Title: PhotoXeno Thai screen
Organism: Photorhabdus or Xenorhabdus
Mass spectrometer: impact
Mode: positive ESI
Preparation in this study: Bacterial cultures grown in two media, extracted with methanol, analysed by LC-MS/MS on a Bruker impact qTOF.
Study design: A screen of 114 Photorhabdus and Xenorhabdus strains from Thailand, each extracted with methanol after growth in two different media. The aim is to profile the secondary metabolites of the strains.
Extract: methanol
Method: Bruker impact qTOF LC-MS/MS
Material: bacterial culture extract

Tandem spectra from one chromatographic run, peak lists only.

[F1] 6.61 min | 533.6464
|m/e|I|
|---:|---:|
|102.0663|3540|
|111.0712|553|
|117.0900|436|
|124.0797|3696|
|131.0688|457|
|133.0853|9999|
|134.0888|641|
|146.0933|2524|
|155.0984|4628|
|168.1065|959|
|175.0952|428|
|177.1120|7524|
|199.1252|3017|
|221.1388|3845|
|243.1508|2080|
|265.1644|1876|
|287.1778|419|
|309.1899|615|

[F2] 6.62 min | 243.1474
|m/e|I|
|---:|---:|
|98.0583|3266|
|102.9665|1473|
|103.0519|1589|
|104.0555|1069|
|105.0708|2861|
|106.0713|1416|
|111.0459|1069|
|120.0800|9999|
|120.1079|1041|
|123.0044|3816|
|126.0616|1503|
|153.8923|2976|
|154.0734|4682|
|157.0100|1098|
|166.9927|1676|
|197.1535|1503|
|202.0748|1156|
|239.2001|2544|

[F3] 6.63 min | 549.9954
|m/e|I|
|---:|---:|
|102.0662|2993|
|117.0892|429|
|124.0799|3652|
|131.0695|554|
|133.0853|9999|
|146.0931|2279|
|155.0986|4416|
|168.1064|994|
|175.0968|463|
|177.1121|7162|
|178.1153|425|
|199.1254|3457|
|221.1381|3991|
|243.1514|2247|
|265.1647|1794|
|287.1777|523|
|309.1904|740|
|353.2174|440|

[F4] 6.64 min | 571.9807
|m/e|I|
|---:|---:|
|102.0664|1711|
|124.0796|2035|
|133.0850|7289|
|144.0763|3462|
|146.0931|1206|
|155.0986|1647|
|166.0901|3735|
|168.1072|680|
|177.1124|4521|
|188.1025|3059|
|199.1247|1481|
|210.1158|1979|
|221.1380|2065|
|232.1295|1662|
|254.1427|1396|
|265.1647|851|
|570.3286|940|
|571.9828|9999|

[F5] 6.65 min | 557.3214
|m/e|I|
|---:|---:|
|102.0665|1805|
|124.0805|2397|
|133.0856|9999|
|144.0762|5239|
|146.0933|2257|
|155.0985|2131|
|166.0896|3730|
|177.1116|6367|
|188.1035|3877|
|190.1202|967|
|199.1243|1693|
|210.1164|1783|
|221.1382|3205|
|232.1295|2566|
|243.1487|1413|
|254.1422|1137|
|265.1648|1044|
|276.1556|1071|

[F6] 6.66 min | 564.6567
|m/e|I|
|---:|---:|
|102.0664|3354|
|124.0797|3340|
|131.0694|467|
|133.0853|9999|
|134.0885|485|
|144.0760|664|
|146.0932|2467|
|155.0984|3972|
|166.0899|490|
|168.1070|1061|
|175.0969|438|
|177.1121|7411|
|188.1035|456|
|199.1250|3300|
|221.1381|4035|
|243.1514|2125|
|265.1648|1876|
|309.1919|581|

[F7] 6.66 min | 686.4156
|m/e|I|
|---:|---:|
|101.0704|1501|
|120.0800|1711|
|133.0862|1402|
|147.1119|1465|
|233.1650|4372|
|242.1494|1066|
|258.1460|1492|
|261.1594|1411|
|275.1725|1703|
|388.2555|7143|
|389.2190|1026|
|389.2552|1393|
|487.3226|1371|
|547.3388|1366|
|547.8383|838|
|556.3433|2491|
|556.8479|1653|
|686.4205|9999|

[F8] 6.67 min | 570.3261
|m/e|I|
|---:|---:|
|102.0666|2927|
|124.0805|2644|
|133.0852|9999|
|144.0765|3537|
|146.0930|2303|
|155.0982|2306|
|166.0897|4665|
|177.1119|5434|
|188.1023|3393|
|199.1249|2374|
|210.1158|2178|
|221.1381|4001|
|232.1296|2438|
|243.1497|1305|
|254.1424|1466|
|265.1645|1268|
|276.1548|1111|
|287.1694|1049|

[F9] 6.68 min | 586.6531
|m/e|I|
|---:|---:|
|102.0664|2075|
|124.0803|2409|
|133.0853|9999|
|144.0763|4543|
|146.0925|1599|
|155.0982|2314|
|166.0901|4541|
|177.1121|5590|
|188.1030|3755|
|199.1248|1910|
|210.1166|2251|
|221.1386|2419|
|232.1295|2336|
|243.1510|1334|
|254.1425|1348|
|303.0996|1499|
|585.0033|1135|
|586.6586|8720|

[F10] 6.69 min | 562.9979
|m/e|I|
|---:|---:|
|102.0664|3691|
|111.0723|449|
|117.0901|561|
|123.0597|569|
|124.0800|3823|
|131.0698|641|
|133.0853|9999|
|134.0872|682|
|146.0931|2082|
|155.0985|3549|
|168.1064|976|
|175.0960|456|
|177.1119|7040|
|199.1253|3181|
|221.1386|3608|
|243.1512|1966|
|265.1641|1276|
|309.1919|546|

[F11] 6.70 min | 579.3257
|m/e|I|
|---:|---:|
|102.0663|2695|
|111.0715|495|
|117.0899|486|
|124.0798|3711|
|131.0697|558|
|133.0852|9999|
|134.0884|561|
|146.0934|2551|
|155.0983|4741|
|168.1067|929|
|177.1118|7021|
|190.1198|630|
|199.1250|3628|
|221.1385|4284|
|243.1512|2314|
|265.1639|1789|
|303.0987|830|
|309.1907|575|

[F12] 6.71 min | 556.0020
|m/e|I|
|---:|---:|
|102.0671|2272|
|131.0672|1534|
|133.0851|9999|
|144.0769|8437|
|146.0923|3332|
|155.0978|5693|
|161.1196|2065|
|166.0889|4514|
|168.1062|2802|
|177.1120|5839|
|190.1194|3745|
|199.1243|2890|
|210.1157|2095|
|232.1300|1828|
|254.1405|2685|
|265.1664|1711|
|276.1593|1741|
|287.1774|1858|

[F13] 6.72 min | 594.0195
|m/e|I|
|---:|---:|
|102.0663|2903|
|124.0797|3191|
|131.0695|574|
|133.0853|9999|
|134.0889|565|
|144.0761|677|
|146.0933|2033|
|155.0983|3957|
|166.0898|876|
|168.1068|823|
|177.1119|6738|
|188.1032|676|
|190.1200|586|
|199.1252|2578|
|221.1380|4018|
|243.1516|1937|
|265.1645|1709|
|309.1905|663|

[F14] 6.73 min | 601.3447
|m/e|I|
|---:|---:|
|102.0662|2104|
|124.0797|1953|
|133.0850|9999|
|144.0760|3999|
|146.0932|1626|
|155.0984|2499|
|166.0901|4038|
|168.1064|803|
|177.1121|5571|
|188.1026|3415|
|199.1248|1659|
|210.1160|2241|
|221.1381|2632|
|232.1290|2488|
|243.1491|1069|
|254.1414|1655|
|265.1639|1011|
|276.1562|1154|

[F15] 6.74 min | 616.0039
|m/e|I|
|---:|---:|
|102.0661|1130|
|124.0799|1238|
|133.0854|4909|
|144.0761|2505|
|146.0934|960|
|155.0984|975|
|166.0900|3195|
|177.1122|3305|
|188.1030|2199|
|199.1255|909|
|210.1167|1767|
|221.1374|1667|
|232.1289|1438|
|254.1423|1056|
|265.1651|539|
|276.1550|716|
|614.3533|1095|
|616.0094|9999|

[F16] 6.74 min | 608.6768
|m/e|I|
|---:|---:|
|102.0662|2505|
|117.0899|706|
|124.0798|2839|
|133.0853|9999|
|144.0756|771|
|146.0933|2318|
|155.0985|3654|
|166.0901|1096|
|168.1068|925|
|177.1119|6821|
|188.1033|785|
|199.1249|2937|
|210.1161|632|
|221.1379|3896|
|243.1516|2097|
|254.1419|602|
|265.1638|1575|
|309.1906|668|

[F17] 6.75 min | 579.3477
|m/e|I|
|---:|---:|
|102.0659|2937|
|123.0594|908|
|124.0799|2381|
|133.0854|9579|
|146.0932|2236|
|155.0990|3811|
|166.0904|611|
|168.1059|914|
|177.1121|5751|
|190.1198|1071|
|199.1250|3886|
|221.1391|2583|
|233.1258|775|
|243.1509|1020|
|265.1666|1556|
|287.1809|599|
|303.0995|9999|
|304.1024|1449|

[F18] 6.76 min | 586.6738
|m/e|I|
|---:|---:|
|102.0667|3232|
|123.0593|1935|
|124.0804|2353|
|133.0851|8930|
|144.0757|2228|
|145.0729|2040|
|146.0924|2228|
|155.0967|2783|
|166.0895|2312|
|167.0873|1778|
|177.1116|3576|
|188.1022|1611|
|199.1217|1328|
|210.1145|1852|
|221.1381|1465|
|303.0987|9999|
|304.1000|2510|
|309.1911|2019|

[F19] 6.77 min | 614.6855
|m/e|I|
|---:|---:|
|102.0660|1843|
|124.0796|3457|
|133.0853|9999|
|144.0761|4807|
|146.0930|1791|
|155.0983|2873|
|166.0902|3940|
|168.1067|1108|
|177.1120|7177|
|188.1034|4133|
|199.1249|2005|
|210.1162|2651|
|221.1391|4094|
|232.1299|2181|
|243.1520|1982|
|254.1431|2485|
|265.1641|1888|
|276.1558|1258|

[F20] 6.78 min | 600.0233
|m/e|I|
|---:|---:|
|102.0660|2231|
|123.0589|1496|
|124.0800|2585|
|133.0856|9999|
|144.0763|4680|
|146.0932|2844|
|155.0990|2993|
|166.0904|6176|
|177.1119|9701|
|188.1031|5483|
|199.1239|2109|
|210.1157|3713|
|221.1372|2231|
|232.1286|2776|
|243.1522|1565|
|254.1417|1618|
|265.1625|2517|
|331.1947|1523|

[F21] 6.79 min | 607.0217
|m/e|I|
|---:|---:|
|102.0664|2424|
|111.0711|478|
|117.0909|513|
|124.0798|3003|
|131.0700|471|
|133.0852|9999|
|134.0895|471|
|146.0931|1689|
|155.0983|3767|
|168.1065|937|
|175.0958|558|
|177.1122|6655|
|190.1206|626|
|199.1255|2907|
|221.1382|3637|
|243.1511|2553|
|265.1640|1714|
|309.1887|636|

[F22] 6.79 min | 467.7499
|m/e|I|
|---:|---:|
|102.0663|4770|
|111.0714|560|
|124.0800|4670|
|131.0694|445|
|133.0853|9999|
|134.0880|467|
|144.0761|463|
|146.0933|2756|
|155.0984|3264|
|166.0887|601|
|168.1067|1163|
|177.1123|5629|
|178.1162|438|
|190.1195|504|
|199.1250|1824|
|221.1384|2350|
|243.1524|704|
|265.1645|677|

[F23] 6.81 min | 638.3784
|m/e|I|
|---:|---:|
|102.0663|1756|
|117.0901|894|
|124.0798|3005|
|133.0852|9999|
|144.0763|1039|
|146.0933|1769|
|155.0983|3183|
|166.0900|1031|
|168.1066|804|
|177.1118|6474|
|188.1028|944|
|199.1250|3056|
|221.1384|3828|
|232.1297|793|
|243.1511|2145|
|265.1643|2093|
|287.1777|583|
|309.1908|667|

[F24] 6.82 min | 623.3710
|m/e|I|
|---:|---:|
|102.0662|2182|
|117.0908|602|
|124.0801|2815|
|131.0689|566|
|133.0853|9999|
|144.0769|491|
|146.0934|2060|
|155.0985|3183|
|168.1073|822|
|177.1123|6025|
|188.1024|508|
|190.1204|538|
|199.1249|2541|
|221.1387|3601|
|243.1520|2064|
|265.1655|1726|
|287.1783|639|
|309.1917|534|

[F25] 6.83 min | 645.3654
|m/e|I|
|---:|---:|
|102.0665|1765|
|124.0801|2614|
|133.0854|9999|
|144.0761|3925|
|146.0933|1560|
|155.0986|2060|
|166.0896|3935|
|177.1120|5673|
|188.1029|3850|
|199.1255|1755|
|210.1163|3252|
|221.1384|3396|
|232.1293|2278|
|243.1509|1162|
|254.1431|1616|
|265.1645|1633|
|276.1560|1166|
|645.3613|4895|

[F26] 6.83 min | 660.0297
|m/e|I|
|---:|---:|
|102.0665|2108|
|124.0792|1557|
|133.0854|9341|
|144.0763|4482|
|146.0929|1631|
|155.0986|1930|
|166.0902|4844|
|177.1119|5186|
|188.1026|3847|
|199.1251|1203|
|210.1163|2436|
|221.1387|2706|
|232.1291|2887|
|254.1427|1437|
|265.1642|1203|
|276.1547|1456|
|658.3821|1657|
|660.0360|9999|

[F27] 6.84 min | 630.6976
|m/e|I|
|---:|---:|
|102.0661|2339|
|123.0595|1478|
|124.0797|2827|
|133.0851|9999|
|144.0766|2042|
|145.0735|1969|
|146.0942|2531|
|155.1003|1737|
|166.0894|1941|
|177.1116|5703|
|188.1029|4011|
|190.1181|1599|
|199.1266|2903|
|210.1163|2910|
|221.1380|3225|
|243.1520|2430|
|254.1419|1304|
|265.1652|1525|

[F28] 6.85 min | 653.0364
|m/e|I|
|---:|---:|
|102.0663|2003|
|117.0903|699|
|124.0800|2622|
|133.0854|9999|
|134.0886|775|
|144.0759|809|
|146.0931|1876|
|155.0986|3681|
|166.0897|951|
|168.1069|1174|
|177.1121|7509|
|188.1032|889|
|190.1193|695|
|199.1250|3213|
|221.1382|3635|
|243.1515|2531|
|265.1642|1990|
|309.1916|795|

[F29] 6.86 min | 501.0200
|m/e|I|
|---:|---:|
|102.0662|4306|
|124.0800|4838|
|131.0698|509|
|133.0854|9999|
|144.0768|952|
|146.0932|2646|
|155.0986|3210|
|166.0903|1086|
|168.1069|1308|
|177.1122|5961|
|188.1033|972|
|190.1204|568|
|199.1256|2060|
|210.1166|696|
|221.1379|2585|
|243.1511|964|
|265.1645|1001|
|501.0258|792|

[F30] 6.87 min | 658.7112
|m/e|I|
|---:|---:|
|102.0662|2553|
|124.0799|2113|
|133.0852|9999|
|144.0762|3430|
|146.0927|2656|
|155.0984|1529|
|166.0902|4397|
|168.1070|1064|
|177.1128|6718|
|188.1030|4528|
|199.1251|1289|
|210.1167|2817|
|221.1384|3579|
|232.1303|2531|
|243.1494|1374|
|254.1421|1180|
|265.1637|1295|
|276.1570|1216|

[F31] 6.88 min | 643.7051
|m/e|I|
|---:|---:|
|102.0666|2378|
|124.0803|3838|
|133.0854|9999|
|144.0762|3664|
|145.0748|1438|
|146.0933|1914|
|166.0901|2636|
|168.1073|1405|
|177.1122|5815|
|188.1035|2876|
|199.1258|1600|
|210.1155|1999|
|211.1113|1394|
|221.1372|3945|
|227.1250|1351|
|232.1275|1254|
|254.1412|2021|
|265.1667|1318|

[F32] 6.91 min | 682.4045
|m/e|I|
|---:|---:|
|102.0663|2143|
|117.0897|831|
|124.0799|2993|
|133.0854|9999|
|144.0762|892|
|146.0936|2014|
|155.0987|3227|
|166.0901|897|
|168.1071|1022|
|177.1119|7558|
|188.1031|1054|
|199.1251|3044|
|210.1164|660|
|221.1382|4211|
|243.1508|2106|
|265.1642|1899|
|287.1775|668|
|309.1911|709|

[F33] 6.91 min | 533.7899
|m/e|I|
|---:|---:|
|102.0665|3742|
|124.0798|4367|
|133.0853|9999|
|144.0764|4084|
|146.0929|2707|
|155.0988|2442|
|166.0901|4704|
|168.1065|1155|
|177.1119|6098|
|188.1031|4362|
|199.1256|1871|
|210.1162|2422|
|221.1379|2749|
|232.1292|1930|
|243.1513|972|
|254.1427|1904|
|265.1644|1063|
|533.7949|6503|

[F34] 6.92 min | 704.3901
|m/e|I|
|---:|---:|
|102.0659|1492|
|124.0801|2203|
|133.0852|9999|
|144.0764|3632|
|146.0936|1723|
|155.0984|1717|
|166.0899|5048|
|177.1124|6938|
|188.1024|3947|
|199.1255|1308|
|210.1158|2754|
|221.1380|3217|
|232.1284|2091|
|254.1426|1710|
|265.1650|1412|
|702.4096|1639|
|702.7408|1564|
|704.3962|8720|

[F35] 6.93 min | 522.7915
|m/e|I|
|---:|---:|
|102.0664|4758|
|117.0904|492|
|124.0800|4609|
|131.0695|521|
|133.0853|9999|
|144.0765|749|
|146.0935|3222|
|155.0986|3503|
|166.0899|480|
|168.1069|1285|
|175.0955|459|
|177.1120|5986|
|188.1033|515|
|190.1195|602|
|199.1249|2418|
|221.1384|3361|
|243.1512|1463|
|265.1643|1197|

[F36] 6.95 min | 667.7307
|m/e|I|
|---:|---:|
|102.0669|4924|
|123.0604|1440|
|124.0787|2697|
|133.0853|9999|
|144.0746|1256|
|145.0746|1172|
|146.0940|2496|
|155.0984|3501|
|167.0875|1105|
|177.1125|8207|
|188.1060|1423|
|199.1234|1776|
|221.1393|3735|
|243.1515|1340|
|265.1648|3669|
|607.3884|1139|
|663.4539|1340|
|664.4604|1490|

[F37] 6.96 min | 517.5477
|m/e|I|
|---:|---:|
|102.0664|3818|
|124.0800|5522|
|131.0700|737|
|133.0851|9999|
|144.0753|1357|
|146.0930|4177|
|155.0988|3986|
|166.0891|1789|
|168.1071|1631|
|175.0958|702|
|177.1118|6083|
|188.1035|1714|
|190.1196|997|
|199.1258|1778|
|210.1148|814|
|221.1386|2700|
|243.1524|1083|
|309.1909|768|

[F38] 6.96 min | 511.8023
|m/e|I|
|---:|---:|
|102.0664|4377|
|124.0797|4821|
|131.0719|654|
|133.0853|9999|
|134.0887|964|
|144.0762|879|
|146.0936|1918|
|155.0982|3894|
|166.0909|884|
|168.1075|1178|
|177.1120|6640|
|188.1026|804|
|199.1243|2436|
|210.1153|843|
|221.1395|2861|
|243.1502|868|
|265.1644|1632|
|303.1010|794|

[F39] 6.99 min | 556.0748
|m/e|I|
|---:|---:|
|102.0662|4108|
|117.0902|628|
|124.0799|4809|
|133.0853|9999|
|144.0764|1278|
|146.0931|3222|
|155.0986|3137|
|166.0899|1249|
|168.1067|1463|
|177.1119|6943|
|188.1030|1142|
|190.1197|730|
|199.1252|2639|
|210.1166|717|
|221.1382|3357|
|232.1295|790|
|243.1515|1562|
|265.1644|1399|

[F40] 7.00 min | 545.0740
|m/e|I|
|---:|---:|
|102.0665|4231|
|124.0800|4582|
|131.0699|453|
|133.0853|9999|
|134.0887|426|
|144.0765|451|
|146.0931|3352|
|155.0984|4182|
|166.0902|702|
|168.1073|1428|
|177.1120|7441|
|188.1028|437|
|190.1204|839|
|199.1257|2256|
|221.1385|2995|
|243.1517|1549|
|265.1647|1318|
|309.1905|585|

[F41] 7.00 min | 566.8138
|m/e|I|
|---:|---:|
|102.0665|3872|
|124.0800|4187|
|133.0854|9999|
|144.0766|1279|
|146.0933|3093|
|155.0984|3178|
|166.0896|1648|
|168.1069|1438|
|177.1123|6127|
|188.1030|1273|
|190.1196|756|
|199.1248|2334|
|210.1159|958|
|221.1380|2873|
|232.1294|793|
|243.1513|1249|
|265.1646|1280|
|566.8137|1431|

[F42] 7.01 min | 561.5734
|m/e|I|
|---:|---:|
|102.0664|3498|
|124.0801|3972|
|133.0853|9999|
|144.0762|2446|
|146.0933|2873|
|155.0986|2927|
|166.0904|2514|
|168.1069|1698|
|177.1122|6371|
|188.1032|2412|
|190.1195|668|
|199.1253|2054|
|210.1162|1673|
|221.1382|3169|
|232.1293|1075|
|243.1501|1072|
|254.1424|870|
|265.1650|1166|

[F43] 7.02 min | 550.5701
|m/e|I|
|---:|---:|
|102.0663|3337|
|124.0799|4594|
|133.0851|9999|
|144.0765|1767|
|146.0930|2856|
|155.0984|3066|
|166.0900|2778|
|168.1063|1581|
|175.0961|647|
|177.1118|6830|
|188.1029|1523|
|190.1199|884|
|199.1254|3105|
|210.1153|1438|
|221.1388|2732|
|232.1298|1049|
|243.1519|1481|
|265.1644|1483|

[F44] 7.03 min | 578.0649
|m/e|I|
|---:|---:|
|102.0664|3884|
|124.0798|4228|
|133.0852|9999|
|144.0762|1257|
|146.0933|2915|
|155.0984|3134|
|166.0898|1484|
|168.1069|1228|
|177.1121|6528|
|188.1028|1146|
|190.1198|744|
|199.1255|2263|
|210.1166|799|
|221.1385|3198|
|232.1291|815|
|243.1513|1368|
|265.1643|1243|
|578.0712|1167|

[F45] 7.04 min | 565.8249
|m/e|I|
|---:|---:|
|102.0663|3989|
|117.0903|593|
|124.0798|4790|
|131.0703|537|
|133.0853|9999|
|144.0765|618|
|146.0931|3281|
|155.0985|3969|
|166.0900|683|
|168.1068|1449|
|177.1122|6655|
|190.1199|751|
|199.1252|2722|
|210.1156|572|
|221.1382|3571|
|243.1518|1653|
|265.1642|1659|
|309.1900|527|

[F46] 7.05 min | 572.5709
|m/e|I|
|---:|---:|
|102.0663|3637|
|124.0799|4494|
|133.0852|9999|
|144.0764|2030|
|146.0931|2766|
|155.0985|2915|
|166.0900|2384|
|168.1066|1244|
|177.1123|6586|
|188.1031|2173|
|190.1197|744|
|199.1249|2612|
|210.1159|1511|
|221.1389|3342|
|232.1290|1158|
|243.1500|1181|
|254.1422|754|
|265.1643|1400|

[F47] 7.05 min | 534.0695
|m/e|I|
|---:|---:|
|102.0659|3601|
|117.0899|1099|
|124.0794|3261|
|133.0853|9999|
|144.0765|2180|
|146.0932|2475|
|155.0982|3127|
|158.0899|1036|
|168.1062|1108|
|177.1119|5336|
|188.1026|1626|
|190.1194|1215|
|199.1249|1913|
|221.1375|3369|
|243.1493|1197|
|265.1635|1126|
|309.1898|1322|
|531.6856|1001|

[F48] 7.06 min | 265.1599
|m/e|I|
|---:|---:|
|97.9670|5434|
|112.0762|1744|
|120.0814|2214|
|128.9991|2147|
|132.9398|2416|
|136.0608|2080|
|140.9980|2080|
|146.1189|1946|
|152.0170|2617|
|152.0738|1878|
|189.0651|2147|
|189.0998|1878|
|190.0730|2416|
|191.0853|9999|
|192.0925|7919|
|197.0124|2214|
|203.0868|1946|
|220.0838|3088|

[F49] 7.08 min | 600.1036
|m/e|I|
|---:|---:|
|102.0664|3618|
|117.0903|693|
|124.0798|4138|
|133.0853|9999|
|144.0762|1139|
|146.0931|2854|
|155.0986|3051|
|166.0898|1316|
|168.1068|1488|
|177.1119|6220|
|188.1028|1029|
|190.1196|745|
|199.1251|2226|
|210.1161|904|
|221.1383|3127|
|243.1511|1698|
|265.1643|1557|
|309.1907|736|

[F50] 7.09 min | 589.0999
|m/e|I|
|---:|---:|
|102.0665|3427|
|124.0801|4675|
|133.0854|9999|
|134.0885|635|
|144.0762|758|
|146.0932|3215|
|155.0987|3488|
|166.0895|876|
|168.1069|1678|
|175.0960|643|
|177.1121|6645|
|190.1197|688|
|199.1254|2507|
|210.1155|654|
|221.1384|3515|
|243.1514|2040|
|265.1643|1750|
|309.1903|842|

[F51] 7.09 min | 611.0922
|m/e|I|
|---:|---:|
|102.0665|3542|
|117.0904|704|
|124.0798|4143|
|133.0854|9999|
|144.0764|1429|
|146.0934|2954|
|155.0986|3134|
|166.0901|1398|
|168.1068|1236|
|177.1120|6118|
|188.1030|1328|
|199.1249|1811|
|210.1163|885|
|221.1382|2812|
|232.1286|776|
|243.1517|1221|
|265.1645|1452|
|611.0926|1297|

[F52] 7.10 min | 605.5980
|m/e|I|
|---:|---:|
|102.0664|3393|
|124.0799|4123|
|133.0851|9999|
|144.0760|2428|
|146.0933|2322|
|155.0984|2539|
|166.0896|2561|
|168.1068|1412|
|177.1118|5991|
|188.1032|2282|
|199.1249|1811|
|210.1163|1471|
|221.1385|3210|
|232.1290|1213|
|243.1514|1433|
|254.1421|809|
|265.1648|1440|
|276.1553|751|

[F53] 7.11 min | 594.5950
|m/e|I|
|---:|---:|
|102.0663|4238|
|124.0800|3986|
|133.0856|9999|
|144.0759|1655|
|146.0930|3437|
|155.0983|3645|
|166.0899|2051|
|168.1065|1748|
|177.1124|6415|
|188.1031|1185|
|190.1200|1014|
|199.1252|2252|
|210.1160|1276|
|221.1383|3130|
|232.1296|911|
|243.1506|1774|
|265.1640|1457|
|309.1909|884|

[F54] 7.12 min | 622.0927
|m/e|I|
|---:|---:|
|102.0663|3432|
|117.0903|865|
|124.0799|4104|
|133.0851|9999|
|144.0765|1340|
|146.0933|3130|
|155.0986|3249|
|166.0901|1301|
|168.1069|1649|
|177.1121|6342|
|188.1032|1141|
|190.1197|849|
|199.1247|2290|
|221.1384|3259|
|232.1290|849|
|243.1512|1852|
|265.1643|1618|
|622.0969|859|

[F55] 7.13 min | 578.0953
|m/e|I|
|---:|---:|
|102.0669|3908|
|117.0904|1042|
|124.0798|3747|
|133.0853|9999|
|144.0770|1922|
|146.0931|3313|
|155.0987|3047|
|166.0890|1557|
|168.1068|1067|
|177.1118|6835|
|188.1018|1544|
|190.1195|968|
|199.1237|2561|
|221.1391|2810|
|232.1292|1067|
|243.1509|2003|
|265.1650|980|
|303.0996|2798|

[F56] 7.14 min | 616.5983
|m/e|I|
|---:|---:|
|102.0663|2859|
|117.0904|837|
|124.0799|3181|
|133.0852|9999|
|144.0764|1800|
|146.0928|3276|
|155.0981|3227|
|166.0899|2065|
|168.1068|1712|
|177.1120|6323|
|188.1032|2263|
|190.1200|862|
|199.1249|2418|
|210.1160|1521|
|221.1379|3706|
|232.1298|1225|
|243.1504|1506|
|265.1643|1396|

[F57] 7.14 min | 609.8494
|m/e|I|
|---:|---:|
|102.0665|3037|
|117.0903|567|
|124.0798|4919|
|131.0693|556|
|133.0851|9999|
|144.0763|842|
|146.0929|3554|
|155.0984|3820|
|166.0899|773|
|168.1063|1337|
|177.1116|6030|
|188.1029|944|
|190.1192|693|
|199.1252|2907|
|221.1384|3662|
|243.1510|1593|
|265.1639|1732|
|309.1912|740|

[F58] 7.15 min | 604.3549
|m/e|I|
|---:|---:|
|102.0663|3352|
|117.0907|1391|
|124.0798|5112|
|133.0851|9999|
|144.0758|1788|
|146.0937|2076|
|155.0980|2335|
|166.0900|1932|
|168.1066|1116|
|177.1122|6161|
|188.1039|2179|
|190.1201|1564|
|199.1247|3789|
|210.1172|822|
|221.1378|3042|
|232.1272|1064|
|243.1527|897|
|265.1647|1799|

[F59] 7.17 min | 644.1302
|m/e|I|
|---:|---:|
|102.0663|3403|
|117.0904|887|
|124.0799|4226|
|133.0852|9999|
|144.0762|1282|
|146.0932|2922|
|155.0984|3437|
|166.0902|1109|
|168.1070|1837|
|177.1122|7197|
|188.1031|1141|
|190.1195|835|
|199.1247|2312|
|221.1382|3706|
|232.1297|900|
|243.1514|1983|
|265.1642|1759|
|309.1901|817|

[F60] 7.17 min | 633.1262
|m/e|I|
|---:|---:|
|102.0666|3418|
|117.0900|827|
|124.0799|4023|
|133.0853|9999|
|144.0763|856|
|146.0932|2932|
|155.0988|3459|
|166.0898|1017|
|168.1066|2040|
|177.1122|7138|
|188.1041|665|
|190.1207|1207|
|199.1258|2396|
|221.1383|3791|
|243.1514|1943|
|265.1645|2313|
|279.8403|637|
|309.1913|1163|

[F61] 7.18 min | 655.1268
|m/e|I|
|---:|---:|
|102.0663|3606|
|124.0800|3237|
|133.0853|9999|
|144.0764|988|
|146.0935|2361|
|155.0985|3222|
|166.0901|1449|
|168.1068|1650|
|177.1118|5932|
|188.1030|1094|
|190.1207|758|
|199.1248|2507|
|221.1386|3423|
|232.1295|859|
|243.1510|1492|
|265.1646|1743|
|309.1901|776|
|655.1181|884|

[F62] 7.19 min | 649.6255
|m/e|I|
|---:|---:|
|102.0663|3176|
|124.0798|4091|
|133.0852|9999|
|144.0764|1867|
|146.0934|3069|
|155.0986|3012|
|166.0898|2225|
|168.1070|1866|
|177.1121|6166|
|188.1027|1655|
|190.1201|1058|
|199.1252|2259|
|210.1163|1402|
|221.1384|3642|
|232.1283|1033|
|243.1518|1672|
|254.1417|1191|
|265.1643|1274|

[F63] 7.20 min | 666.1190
|m/e|I|
|---:|---:|
|102.0663|2776|
|117.0904|952|
|124.0798|3606|
|133.0853|9999|
|144.0767|1225|
|146.0932|2597|
|155.0986|2661|
|166.0898|1445|
|168.1069|1404|
|177.1120|5844|
|188.1031|1200|
|199.1251|1698|
|210.1166|856|
|221.1383|2834|
|232.1295|912|
|243.1506|1472|
|265.1643|1620|
|666.1242|965|

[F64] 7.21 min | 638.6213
|m/e|I|
|---:|---:|
|102.0659|3379|
|124.0797|4516|
|131.0703|1273|
|133.0855|9999|
|144.0771|2062|
|146.0928|2715|
|155.0976|3108|
|166.0904|1990|
|168.1070|1007|
|175.0956|842|
|177.1123|8066|
|188.1029|1791|
|190.1192|978|
|199.1250|3349|
|210.1151|1317|
|221.1382|3479|
|243.1520|1369|
|265.1647|1554|

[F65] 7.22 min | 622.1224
|m/e|I|
|---:|---:|
|102.0660|4528|
|117.0892|1918|
|124.0799|4472|
|133.0853|9999|
|144.0762|1172|
|146.0928|5224|
|155.0987|4213|
|168.1073|969|
|177.1119|6889|
|188.1023|2479|
|199.1252|1839|
|203.1063|927|
|210.1154|1355|
|221.1375|4121|
|232.1291|1172|
|243.1507|2184|
|265.1638|1321|
|287.1756|1222|

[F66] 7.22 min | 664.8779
|m/e|I|
|---:|---:|
|102.0665|3530|
|117.0904|988|
|124.0797|4201|
|131.0693|890|
|133.0852|9999|
|144.0764|1136|
|146.0932|3156|
|155.0986|3342|
|166.0898|889|
|168.1071|1532|
|177.1120|7328|
|188.1030|782|
|190.1199|972|
|199.1247|2800|
|221.1381|3659|
|243.1514|2566|
|265.1652|2245|
|309.1913|796|

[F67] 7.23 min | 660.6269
|m/e|I|
|---:|---:|
|102.0662|2790|
|124.0800|2959|
|133.0852|9999|
|144.0767|1546|
|146.0933|3474|
|155.0981|3222|
|166.0899|2309|
|168.1066|1614|
|177.1125|6938|
|188.1029|1255|
|190.1195|1095|
|199.1249|2527|
|210.1165|987|
|221.1381|3457|
|232.1301|1284|
|243.1504|1767|
|265.1630|1485|
|309.1914|1153|

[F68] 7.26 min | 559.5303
|m/e|I|
|---:|---:|
|102.0664|4343|
|124.0799|5131|
|133.0852|9999|
|144.0762|1429|
|146.0930|3676|
|155.0983|3520|
|166.0898|1626|
|168.1067|1855|
|177.1120|6152|
|188.1028|1310|
|190.1196|745|
|199.1252|2364|
|210.1162|897|
|221.1381|2815|
|232.1291|803|
|243.1508|1398|
|265.1640|1323|
|309.1904|637|

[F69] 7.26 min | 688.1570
|m/e|I|
|---:|---:|
|102.0665|2668|
|117.0904|1043|
|124.0799|2964|
|131.0691|892|
|133.0850|9999|
|144.0765|767|
|146.0933|2308|
|155.0986|2893|
|166.0899|1186|
|168.1070|1061|
|177.1120|5668|
|188.1034|1000|
|190.1197|798|
|199.1248|2176|
|221.1379|3454|
|243.1521|1905|
|265.1641|1866|
|309.1908|941|

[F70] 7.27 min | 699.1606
|m/e|I|
|---:|---:|
|102.0664|2729|
|117.0894|1030|
|124.0799|4196|
|133.0854|9999|
|144.0764|1398|
|146.0929|3025|
|155.0983|2780|
|168.1067|1467|
|175.0964|856|
|177.1123|6435|
|188.1030|1166|
|190.1201|1250|
|199.1254|2583|
|210.1162|820|
|221.1388|3305|
|243.1515|2023|
|265.1655|2013|
|309.1917|898|

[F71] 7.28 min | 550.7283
|m/e|I|
|---:|---:|
|102.0663|4167|
|124.0798|5278|
|131.0696|658|
|133.0853|9999|
|144.0765|962|
|146.0935|4052|
|155.0987|3244|
|166.0900|1193|
|168.1068|1982|
|175.0969|561|
|177.1121|6772|
|188.1027|848|
|190.1210|829|
|199.1248|2392|
|210.1165|756|
|221.1383|3210|
|243.1516|1369|
|265.1645|1423|

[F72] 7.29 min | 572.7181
|m/e|I|
|---:|---:|
|102.0664|4702|
|117.0903|597|
|124.0800|5302|
|133.0854|9999|
|144.0762|1269|
|146.0932|3589|
|155.0987|3293|
|166.0901|1439|
|168.1068|1761|
|177.1120|6152|
|188.1028|1119|
|190.1199|815|
|199.1252|2116|
|210.1165|771|
|221.1382|3003|
|232.1288|634|
|243.1512|1318|
|265.1644|1276|

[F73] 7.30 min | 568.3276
|m/e|I|
|---:|---:|
|102.0663|4401|
|117.0900|730|
|124.0798|5292|
|133.0853|9999|
|134.0887|600|
|144.0766|1085|
|146.0932|3889|
|155.0985|3452|
|166.0900|1317|
|168.1068|2179|
|177.1120|6645|
|188.1030|983|
|190.1204|972|
|199.1252|2352|
|221.1382|3147|
|243.1507|1471|
|265.1647|1268|
|309.1913|629|

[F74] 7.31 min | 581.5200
|m/e|I|
|---:|---:|
|102.0663|4433|
|117.0901|626|
|124.0798|5185|
|133.0852|9999|
|144.0761|1365|
|146.0931|3696|
|155.0985|3215|
|166.0900|1579|
|168.1068|1814|
|177.1120|6664|
|188.1031|1196|
|190.1197|965|
|199.1249|2023|
|210.1159|916|
|221.1382|3117|
|232.1288|690|
|243.1507|1174|
|265.1640|1402|
